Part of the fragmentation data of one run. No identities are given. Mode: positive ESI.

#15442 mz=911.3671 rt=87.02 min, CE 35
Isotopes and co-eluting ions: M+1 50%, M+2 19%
893.484 45
892.737 39
825.341 106
663.325 63
645.497 24
519.255 593
501.109 31
475.260 44
433.085 67
313.227 28
271.143 999

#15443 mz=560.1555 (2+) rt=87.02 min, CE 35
781.082 82
526.099 999
492.035 255
458.052 37
434.209 27
433.330 39
425.071 186
399.544 35
391.066 156
356.979 86
331.620 29
323.066 95
271.114 28
203.105 37

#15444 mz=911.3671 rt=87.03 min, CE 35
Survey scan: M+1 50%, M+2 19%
893.349 39
826.442 26
825.235 116
663.389 58
520.211 93
519.150 536
501.199 28
475.237 45
433.170 63
313.168 29
272.140 98
271.031 999

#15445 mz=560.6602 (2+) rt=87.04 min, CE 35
781.097 70
526.216 999
492.207 276
458.209 37
433.670 43
425.602 59
424.966 153
400.077 27
391.670 42
390.991 131
357.128 101
331.644 29
323.073 64
203.102 37

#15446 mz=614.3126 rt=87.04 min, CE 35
597.420 222
596.211 623
595.495 999
577.564 139
573.044 220
568.393 148
555.340 298
554.423 473
553.396 236
540.466 195
516.433 115
478.658 733
429.141 96
369.067 117

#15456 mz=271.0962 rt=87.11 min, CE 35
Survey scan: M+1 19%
250.431 22
203.018 999

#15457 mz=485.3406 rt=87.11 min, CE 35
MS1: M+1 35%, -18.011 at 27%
467.453 999
457.417 607
429.434 243
401.423 179
387.337 362
386.221 186
373.420 267
359.370 340
357.338 186
343.264 385
341.284 160
331.385 170
243.138 156
231.162 159

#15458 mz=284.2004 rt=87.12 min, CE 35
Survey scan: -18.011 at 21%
266.173 71
256.229 351
254.246 52
242.199 37
200.182 104
199.080 46
186.038 96
172.034 32
170.069 28
168.197 35
158.077 78
157.026 999
156.029 301
130.059 216

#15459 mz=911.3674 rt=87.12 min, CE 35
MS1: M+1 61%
893.547 88
879.026 25
867.316 36
825.283 145
663.458 69
645.562 25
519.217 773
501.251 41
483.172 28
475.139 57
433.114 64
337.244 24
313.141 38
271.071 999

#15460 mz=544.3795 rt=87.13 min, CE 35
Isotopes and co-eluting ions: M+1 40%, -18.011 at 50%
527.298 149
526.403 999
516.607 154
508.039 73
503.448 304
498.523 239
445.493 62
429.407 65
416.377 293
409.129 78
374.931 66
362.413 88
358.883 70
203.018 67

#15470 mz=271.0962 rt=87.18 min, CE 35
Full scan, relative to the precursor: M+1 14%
250.527 23
202.990 999

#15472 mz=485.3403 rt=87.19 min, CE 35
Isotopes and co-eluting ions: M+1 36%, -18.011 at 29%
467.339 999
401.213 250
387.324 300
386.184 237
373.383 156
369.378 172
359.347 168
357.370 180
343.287 289
341.295 204
331.332 123
271.163 108
259.215 124
243.201 108

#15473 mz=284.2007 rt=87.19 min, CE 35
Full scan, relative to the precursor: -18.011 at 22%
266.232 68
256.189 338
254.283 49
242.188 47
200.184 97
199.216 51
198.190 38
186.126 98
185.066 34
168.115 40
158.025 105
157.045 999
156.083 274
130.026 255

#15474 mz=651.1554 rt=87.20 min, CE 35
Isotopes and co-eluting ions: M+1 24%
633.434 55
632.448 49
565.220 60
519.223 598
433.134 61
403.109 25
271.080 999

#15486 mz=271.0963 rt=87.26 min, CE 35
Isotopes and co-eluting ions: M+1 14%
202.981 999

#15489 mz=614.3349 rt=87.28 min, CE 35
596.491 502
595.473 999
579.350 96
578.494 233
577.056 117
569.214 131
556.420 174
555.445 209
554.413 284
553.732 247
526.479 142
478.658 105
395.251 95
339.322 116

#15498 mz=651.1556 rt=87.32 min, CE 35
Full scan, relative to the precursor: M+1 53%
633.429 79
632.296 28
565.185 89
519.176 570
475.220 37
433.028 41
271.061 999

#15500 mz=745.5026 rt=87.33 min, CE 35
733.980 96
728.572 128
727.541 999
726.485 215
710.538 100
709.293 114
701.472 114
615.470 116
596.316 111
573.495 124
557.355 97
468.394 124
399.475 118
394.452 117

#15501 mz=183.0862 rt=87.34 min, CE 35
168.067 26
164.976 999
154.928 60
147.008 548
141.973 91
129.012 91
123.032 60
110.915 26
98.901 24
68.971 37

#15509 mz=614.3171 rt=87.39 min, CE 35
597.575 96
596.405 349
595.523 999
584.394 107
577.954 122
569.659 81
567.380 80
555.388 117
554.371 228
553.378 252
541.359 95
540.092 100
457.486 86
395.253 105

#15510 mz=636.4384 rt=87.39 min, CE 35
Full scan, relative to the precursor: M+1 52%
618.459 703
617.537 513
600.404 999
599.734 136
592.530 106
490.313 249
475.471 140
432.401 128
418.838 123
299.131 120
286.192 185
285.267 173
233.246 150
225.081 155

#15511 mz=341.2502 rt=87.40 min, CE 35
323.231 999
313.329 25
305.263 35
299.257 32
247.230 75
187.103 22
169.048 20
157.078 24
135.140 39
121.093 31

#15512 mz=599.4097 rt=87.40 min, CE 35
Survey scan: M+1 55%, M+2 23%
581.484 999
580.566 179
563.575 169
525.411 72
507.457 999
489.369 108
463.866 88
441.415 99
427.343 85
391.394 277
377.397 79
223.227 80
221.180 330
209.207 96

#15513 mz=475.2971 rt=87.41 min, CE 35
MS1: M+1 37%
458.304 26
457.435 119
456.752 40
439.378 30
419.170 999
363.181 300
284.892 24

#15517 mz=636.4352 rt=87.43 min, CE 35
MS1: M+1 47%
619.016 147
618.305 797
617.381 579
600.343 999
591.586 167
582.347 132
508.418 188
493.362 173
450.405 214
367.424 145
286.834 166
259.109 136
225.187 206
221.120 143

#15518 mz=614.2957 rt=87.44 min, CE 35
596.454 523
595.363 999
583.300 105
569.208 192
567.379 115
555.427 162
554.458 388
553.505 202
551.326 129
469.153 112
460.203 99
457.473 111
427.412 135
395.300 126

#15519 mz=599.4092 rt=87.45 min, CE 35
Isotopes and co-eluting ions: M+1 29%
581.464 987
580.717 147
563.487 163
537.720 110
507.506 999
495.132 123
441.437 108
391.284 221
373.372 94
299.320 154
281.252 116
221.104 498
211.138 96
209.115 88

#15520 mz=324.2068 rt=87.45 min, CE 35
268.177 999
212.003 37

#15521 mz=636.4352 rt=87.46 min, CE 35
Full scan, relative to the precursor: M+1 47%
619.495 720
618.454 489
601.423 605
600.347 999
582.419 183
577.003 229
538.655 143
508.505 182
490.157 150
429.247 142
297.172 157
287.205 170
233.229 231
225.063 229

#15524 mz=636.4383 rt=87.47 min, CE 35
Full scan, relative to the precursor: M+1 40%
618.455 976
617.813 395
600.430 999
599.758 432
592.674 169
581.928 185
549.641 180
538.460 184
508.659 193
493.272 293
490.303 369
432.273 157
225.274 155
220.974 286

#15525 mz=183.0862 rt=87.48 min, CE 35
168.000 26
164.995 999
155.009 24
146.980 584
141.997 61
136.997 21
129.003 104
123.061 50
111.025 40
99.009 23
68.973 35

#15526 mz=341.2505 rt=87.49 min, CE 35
323.271 999
313.364 20
305.210 46
299.316 36
183.017 22
173.133 31
157.013 20
149.079 23
143.102 24
135.089 39
121.078 50

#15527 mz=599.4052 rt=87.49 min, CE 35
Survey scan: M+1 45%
581.480 945
580.606 129
563.473 211
525.261 79
507.388 999
441.469 101
415.310 74
391.303 82
365.344 83
341.241 75
299.312 91
273.131 74
221.096 434
209.203 114

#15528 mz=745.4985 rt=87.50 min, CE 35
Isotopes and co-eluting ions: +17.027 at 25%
733.217 338
728.446 358
727.401 999
726.754 490
709.507 326
701.639 349
699.558 314
685.514 274
573.743 339
571.613 221
545.591 237
507.519 275
453.344 192
450.498 242

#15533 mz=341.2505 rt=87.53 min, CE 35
323.268 999
305.328 54
299.297 36
245.274 21
173.043 36
135.096 38
121.050 36

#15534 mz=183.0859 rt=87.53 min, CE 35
164.981 999
155.140 26
146.984 660
141.995 84
129.006 115
123.005 61
110.939 35
99.044 33
68.976 42

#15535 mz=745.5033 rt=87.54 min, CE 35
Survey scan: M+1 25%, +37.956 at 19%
728.512 146
727.351 999
709.514 135
685.675 123
638.507 92
619.426 113
583.630 127
573.422 240
545.527 96
453.153 93
450.393 176
407.279 92
345.332 134
341.123 135

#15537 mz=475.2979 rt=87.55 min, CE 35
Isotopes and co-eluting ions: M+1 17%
466.570 28
458.356 28
457.332 159
456.432 33
419.128 999
400.904 23
387.166 21
375.187 24
365.412 28
363.277 417
343.274 22
271.100 51

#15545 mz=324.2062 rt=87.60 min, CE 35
268.158 999
212.140 30

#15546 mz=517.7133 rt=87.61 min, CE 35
504.085 69
500.491 225
499.375 999
481.555 161
471.426 50
455.527 108
443.426 99
425.221 137
389.370 78
363.257 62
345.094 70
335.342 209
319.295 61
165.108 64

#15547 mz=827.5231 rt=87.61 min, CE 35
811.978 293
809.507 725
808.886 509
795.462 999
794.837 384
781.751 241
745.573 298
741.592 278
681.972 255
679.648 340
667.429 265
583.821 301
547.815 333
443.309 289

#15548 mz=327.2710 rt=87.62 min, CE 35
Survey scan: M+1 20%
310.242 999
309.261 398
300.322 27
282.291 60
250.251 55
249.243 42
228.177 37
227.193 34
214.129 35
213.142 49
155.056 42
144.045 33
143.105 48
128.951 55

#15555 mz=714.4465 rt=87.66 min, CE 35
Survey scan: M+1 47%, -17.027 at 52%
697.736 421
696.750 999
695.682 958
682.421 653
677.355 622
667.352 396
661.492 581
657.403 374
656.710 430
601.609 614
542.278 359
517.523 526
513.667 358
431.279 398

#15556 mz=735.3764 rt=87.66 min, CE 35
717.756 721
717.041 999
689.653 214
677.843 242
674.110 323
647.330 463
623.243 293
600.448 271
599.694 283
525.496 212
508.529 240
491.565 199
457.211 211
355.416 196

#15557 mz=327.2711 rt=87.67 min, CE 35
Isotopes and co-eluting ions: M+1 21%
310.280 999
309.244 330
292.334 45
282.274 84
281.193 29
250.193 69
249.238 49
228.158 45
227.080 53
213.270 35
155.071 31
143.140 39
130.056 33
128.967 59

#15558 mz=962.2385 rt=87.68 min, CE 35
945.939 587
943.791 925
943.159 999
906.537 616
894.827 559
807.146 461
805.582 522
799.655 501
716.677 602
685.600 441
669.355 465
635.656 628
628.395 588
492.031 670

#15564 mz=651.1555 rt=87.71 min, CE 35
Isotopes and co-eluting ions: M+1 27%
633.522 58
632.604 41
565.329 36
519.149 607
501.195 30
475.254 20
433.150 46
403.292 28
271.083 999

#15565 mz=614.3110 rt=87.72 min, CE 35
597.431 162
596.462 457
595.474 999
585.433 143
583.468 92
581.841 93
577.571 123
569.212 188
567.854 133
553.569 262
541.527 158
540.504 113
525.257 156
441.348 102

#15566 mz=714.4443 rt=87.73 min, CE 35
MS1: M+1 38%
697.659 290
696.483 999
695.467 497
686.505 155
668.283 264
629.146 188
601.703 259
571.399 129
524.185 146
517.743 185
463.354 121
435.520 153
401.411 182
382.334 144

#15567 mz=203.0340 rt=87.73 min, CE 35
185.110 75
174.972 365
161.016 49
158.979 999
157.051 22
147.001 557
133.101 44
130.970 224
118.983 33

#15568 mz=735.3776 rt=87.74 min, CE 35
717.634 999
716.706 587
691.601 408
600.443 386
599.506 229
541.695 172
526.501 246
513.059 188
508.596 209
499.411 201
489.424 178
483.458 186
457.386 151
437.274 201

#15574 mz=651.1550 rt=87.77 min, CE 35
633.510 42
632.580 52
565.103 54
519.195 669
501.337 24
475.206 33
433.076 53
271.074 999

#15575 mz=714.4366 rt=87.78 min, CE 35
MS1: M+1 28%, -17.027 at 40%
696.622 828
695.778 999
681.839 254
668.452 341
657.227 441
654.458 215
601.351 458
579.443 335
575.391 324
571.473 281
559.507 222
543.660 227
386.075 470
227.094 214

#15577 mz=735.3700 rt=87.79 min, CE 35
717.585 999
716.792 914
705.348 165
691.416 287
675.835 308
650.949 287
643.272 279
621.059 205
601.600 301
600.582 232
599.427 163
503.411 185
447.375 186
221.228 286

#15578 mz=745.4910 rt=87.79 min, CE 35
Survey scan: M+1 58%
727.353 638
726.606 151
709.549 127
669.403 163
659.414 145
615.532 183
601.266 175
583.507 158
575.459 205
533.266 684
454.271 136
453.307 999
387.377 110
311.378 113

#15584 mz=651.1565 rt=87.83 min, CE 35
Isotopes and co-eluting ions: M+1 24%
633.644 30
633.043 24
632.231 43
565.218 63
519.144 550
501.302 23
475.202 37
433.299 51
271.149 999

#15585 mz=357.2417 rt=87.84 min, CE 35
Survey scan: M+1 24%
339.272 999
338.375 714
301.115 107
283.276 115
273.155 308
259.238 681
258.182 231
257.162 497
205.136 180
191.198 647
189.135 95
175.092 101
151.137 111
149.116 100

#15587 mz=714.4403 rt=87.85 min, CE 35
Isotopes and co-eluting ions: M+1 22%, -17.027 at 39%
705.330 236
697.601 720
696.788 665
695.656 999
682.178 259
676.703 238
657.402 548
610.727 345
601.403 312
583.242 359
571.691 211
568.767 350
566.113 205
439.366 361

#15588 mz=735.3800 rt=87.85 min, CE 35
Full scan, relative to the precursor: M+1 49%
717.519 882
716.805 999
700.489 226
691.511 320
622.763 158
600.594 439
535.497 196
533.664 184
508.502 155
507.713 159
491.302 164
483.487 168
457.247 193
220.981 245

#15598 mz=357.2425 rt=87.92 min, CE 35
339.295 999
338.365 546
301.251 107
273.057 291
259.143 662
258.250 198
257.214 398
241.207 172
205.184 168
191.187 583
189.124 89
187.014 102
177.134 90
151.008 100

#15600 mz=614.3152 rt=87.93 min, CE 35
597.299 216
596.440 483
595.388 999
585.374 100
569.536 171
567.827 95
554.566 139
553.552 239
552.636 79
546.773 172
539.186 95
526.445 85
397.155 102
367.384 138

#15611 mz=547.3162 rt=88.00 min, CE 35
529.397 198
528.654 32
503.444 27
449.454 23
405.336 999
387.409 32
381.352 31
319.278 21
289.294 26

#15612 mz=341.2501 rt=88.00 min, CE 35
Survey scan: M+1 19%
323.265 999
313.182 24
305.229 37
299.241 51
247.210 64
187.015 22
182.989 26
173.046 20
135.124 43
121.132 35

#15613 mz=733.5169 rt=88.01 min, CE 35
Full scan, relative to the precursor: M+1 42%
715.425 999
641.584 350
599.438 278
581.446 145
531.413 100
519.555 291
513.590 132
383.258 125
353.326 317
351.326 123
327.358 187
325.299 230
263.176 97
221.158 213

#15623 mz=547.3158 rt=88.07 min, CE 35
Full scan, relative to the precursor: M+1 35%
529.410 157
528.658 28
503.524 25
449.458 27
405.346 999
381.234 29
337.302 21
331.360 22
319.233 32
211.130 20

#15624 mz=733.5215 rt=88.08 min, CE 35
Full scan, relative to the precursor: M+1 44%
715.506 999
641.666 206
599.538 337
525.444 200
519.489 201
513.389 145
507.756 210
383.304 270
381.245 287
353.324 315
325.149 299
307.143 138
291.161 171
221.053 193

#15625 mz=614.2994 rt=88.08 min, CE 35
597.417 135
596.395 444
595.316 999
585.494 88
568.289 92
555.410 116
554.428 197
541.520 82
539.638 157
501.505 75
485.533 81
399.260 85
353.979 79
227.196 78

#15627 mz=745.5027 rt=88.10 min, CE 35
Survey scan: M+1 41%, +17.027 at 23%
727.821 62
727.123 201
713.096 66
709.471 48
701.842 51
583.616 84
556.650 36
534.538 60
533.415 999
503.436 36
453.326 898
450.446 39
408.898 43
315.049 40

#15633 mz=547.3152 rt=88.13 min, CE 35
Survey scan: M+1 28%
529.307 139
503.388 37
449.478 28
405.352 999
387.383 35
381.331 27
337.334 25
319.299 32

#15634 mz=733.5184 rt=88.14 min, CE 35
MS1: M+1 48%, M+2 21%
715.632 999
714.951 267
697.669 186
641.627 520
599.539 492
519.554 293
513.495 198
391.370 160
383.216 346
353.346 323
327.364 176
325.344 592
286.173 156
237.160 209

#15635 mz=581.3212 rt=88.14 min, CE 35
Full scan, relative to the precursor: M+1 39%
563.340 224
562.527 86
523.020 42
483.202 316
465.185 138
447.093 74
439.374 372
431.360 48
411.240 627
393.365 134
341.320 999
313.315 341
287.219 726
269.165 175

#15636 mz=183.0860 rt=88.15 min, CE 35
165.054 999
155.066 28
147.048 579
141.901 70
128.987 116
123.025 57
111.027 35
99.054 23
69.011 41

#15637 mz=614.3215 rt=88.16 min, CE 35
596.600 602
595.454 999
591.156 86
586.527 87
582.562 117
579.388 93
572.313 118
567.635 142
554.613 172
552.298 90
541.536 142
523.569 81
517.109 102
486.128 119

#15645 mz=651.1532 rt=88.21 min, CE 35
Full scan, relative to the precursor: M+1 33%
633.339 70
632.397 26
565.246 51
519.243 621
501.158 22
475.224 30
433.050 75
271.061 999

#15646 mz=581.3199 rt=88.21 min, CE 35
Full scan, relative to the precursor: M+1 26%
563.458 151
562.656 117
483.284 323
465.311 138
464.278 66
447.331 75
439.260 350
411.318 585
410.652 84
393.190 208
341.337 999
313.272 347
287.206 779
269.212 181

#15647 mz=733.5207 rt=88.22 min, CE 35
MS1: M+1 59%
716.599 639
715.606 999
698.659 233
641.501 325
599.495 249
525.633 262
513.587 211
383.233 264
381.466 284
353.367 337
325.298 291
291.362 208
287.211 280
221.227 273

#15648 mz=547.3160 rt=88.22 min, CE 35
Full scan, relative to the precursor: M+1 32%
530.408 134
529.412 206
503.295 33
485.431 20
450.528 21
449.456 51
406.360 975
405.325 999
387.460 20
381.162 43
337.401 48
319.378 35
211.120 26

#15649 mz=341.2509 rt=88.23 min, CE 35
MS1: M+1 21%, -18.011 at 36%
323.265 999
305.343 32
299.343 68
267.250 22
225.169 28
186.970 26
169.042 22
134.976 53
121.081 52

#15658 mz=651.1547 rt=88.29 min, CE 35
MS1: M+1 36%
633.371 70
632.460 59
565.092 58
519.181 634
475.079 30
433.230 49
271.090 999

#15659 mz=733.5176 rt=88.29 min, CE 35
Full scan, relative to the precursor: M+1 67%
716.444 932
715.515 999
641.552 515
525.368 520
513.385 509
383.325 460
381.314 310
354.312 370
353.322 648
351.163 277
325.277 850
323.390 303
291.225 309
221.155 608

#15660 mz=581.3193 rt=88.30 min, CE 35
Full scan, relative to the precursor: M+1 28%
563.488 274
562.581 100
483.304 340
465.286 133
447.350 92
439.382 349
438.710 48
411.218 657
393.308 254
341.251 999
313.326 467
287.296 980
269.256 305
225.141 47

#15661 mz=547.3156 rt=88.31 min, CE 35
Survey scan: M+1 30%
530.386 153
529.365 150
504.320 42
503.168 25
450.488 24
449.442 34
407.421 25
406.357 999
405.374 767
381.164 25
351.137 35
337.391 26
319.324 31

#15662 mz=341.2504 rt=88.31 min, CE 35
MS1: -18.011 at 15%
323.256 999
305.284 45
299.171 45
267.132 29
259.241 22
249.228 28
247.222 85
245.178 20
187.160 31
172.994 26
157.063 22
149.196 23
135.116 60
121.055 33

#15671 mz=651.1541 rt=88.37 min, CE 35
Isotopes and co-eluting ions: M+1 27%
633.484 31
632.520 57
565.201 56
519.243 653
501.276 25
475.241 35
433.036 54
271.065 999

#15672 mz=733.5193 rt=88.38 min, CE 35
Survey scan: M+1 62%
716.618 665
715.545 999
642.409 272
641.538 461
599.458 512
526.560 279
525.309 511
519.535 201
381.177 199
363.352 218
352.791 266
325.324 370
235.217 308
221.122 410

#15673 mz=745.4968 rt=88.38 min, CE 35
727.571 121
726.725 53
704.260 32
701.485 30
587.623 30
583.616 89
582.487 43
565.355 28
533.384 814
454.278 78
453.363 999
421.439 31
399.313 36
315.122 40

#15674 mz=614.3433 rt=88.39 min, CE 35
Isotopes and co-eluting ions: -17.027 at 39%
604.914 129
597.455 151
596.552 680
595.502 999
577.461 146
567.566 199
556.423 101
555.544 148
554.321 230
553.211 265
552.299 255
499.371 167
443.099 97
404.844 120

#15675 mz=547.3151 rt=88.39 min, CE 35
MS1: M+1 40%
530.375 177
529.413 180
504.566 22
503.596 48
449.394 55
406.438 999
405.363 959
388.365 33
382.353 25
381.263 35
351.123 29
320.267 40
319.289 35
289.298 21

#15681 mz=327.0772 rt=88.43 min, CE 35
309.213 999
291.135 72
251.100 92
233.061 333
229.149 147
228.070 107
227.135 98
215.072 342
213.095 62
170.943 44
154.896 39
153.009 84
143.039 51
129.105 45

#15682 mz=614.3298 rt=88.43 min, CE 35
596.601 593
595.381 999
591.376 115
582.700 94
577.489 183
571.583 82
570.273 169
567.530 144
554.579 135
553.493 329
526.267 102
506.134 95
487.783 82
481.170 82

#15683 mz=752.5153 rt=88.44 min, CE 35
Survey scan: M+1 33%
735.402 999
734.416 139
716.702 32
691.625 41
654.011 36
623.409 66
541.396 23
441.041 43
353.332 30
323.309 30
321.159 59
305.288 33
277.198 63
264.994 25

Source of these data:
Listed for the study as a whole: Petroselinum crispum, blank sample
Acquired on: LTQ-FT (Thermo Fisher Scientific)
Sample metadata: cultivar: Paramount; organism: Petroselinum crispum; tissue: shoot; treatment: cultivation shelf grown, 15N labeled
Title: LC-MS analysis of parsley
